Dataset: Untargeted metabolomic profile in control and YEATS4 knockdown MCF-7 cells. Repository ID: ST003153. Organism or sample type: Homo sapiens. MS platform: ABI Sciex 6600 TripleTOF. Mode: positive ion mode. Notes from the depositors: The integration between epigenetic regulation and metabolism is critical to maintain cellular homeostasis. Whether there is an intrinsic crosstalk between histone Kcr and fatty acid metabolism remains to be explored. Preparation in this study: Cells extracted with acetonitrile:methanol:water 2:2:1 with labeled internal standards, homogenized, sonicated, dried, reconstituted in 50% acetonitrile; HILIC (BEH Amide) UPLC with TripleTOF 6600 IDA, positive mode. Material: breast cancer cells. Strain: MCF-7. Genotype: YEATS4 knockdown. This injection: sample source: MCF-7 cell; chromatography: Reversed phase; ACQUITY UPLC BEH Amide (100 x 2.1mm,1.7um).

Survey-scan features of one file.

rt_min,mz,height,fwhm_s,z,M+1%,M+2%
6.00,422.123,1.8e3,13,-,-,-
6.00,250.996,1.6e3,10,-,-,-
6.02,467.155,1.3e4,4,1,18,-
6.02,483.130,8.1e3,2,1,18,-
6.02,230.087,2.9e3,4,-,-,-
6.02,983.966,1.6e3,4,-,-,-
6.03,118.090,1.5e4,4,-,-,-
6.03,380.165,8.1e3,3,-,-,-
6.03,464.137,7.9e3,2,-,-,-
6.03,816.476,5.7e3,4,-,-,-
6.03,457.161,5.3e3,3,-,-,-
6.03,816.308,4.2e3,4,3,159,-
6.03,100.078,3.2e3,3,-,-,-
6.03,816.809,3.2e3,4,-,-,-
6.03,979.571,3.0e3,4,-,-,-
6.03,979.972,2.2e3,4,-,-,-
6.03,984.172,1.7e3,4,-,-,-
6.03,642.926,1.7e3,3,-,-,-
6.03,816.141,1.7e3,3,-,-,-
6.03,819.972,1.7e3,4,2,104,-
6.04,721.249,5.0e3,5,1,42,-
6.04,714.276,4.5e3,6,-,-,-
6.04,756.350,2.1e3,5,-,-,-
6.04,702.380,1.6e3,3,-,-,-
6.05,962.392,1.3e4,4,1,41,-
6.05,680.758,3.6e3,2,-,-,-
6.05,978.364,2.6e3,3,1,82,49
6.05,274.103,2.3e3,10,-,-,-
6.05,657.175,2.0e3,4,-,-,-
6.05,606.244,2.0e3,4,-,-,-
6.05,851.339,1.6e3,6,-,-,-
6.05,302.087,1.6e3,3,-,-,-
6.05,273.107,1.6e3,3,-,-,-
6.05,338.058,1.6e3,3,-,-,-
6.05,389.063,1.6e3,7,-,-,-
6.06,262.113,1.6e4,6,-,-,-
6.06,537.722,1.3e4,3,-,-,-
6.06,361.223,1.3e4,4,-,-,-
6.06,1029.465,1.3e4,3,1,48,17
6.06,526.219,1.1e4,3,2,48,-
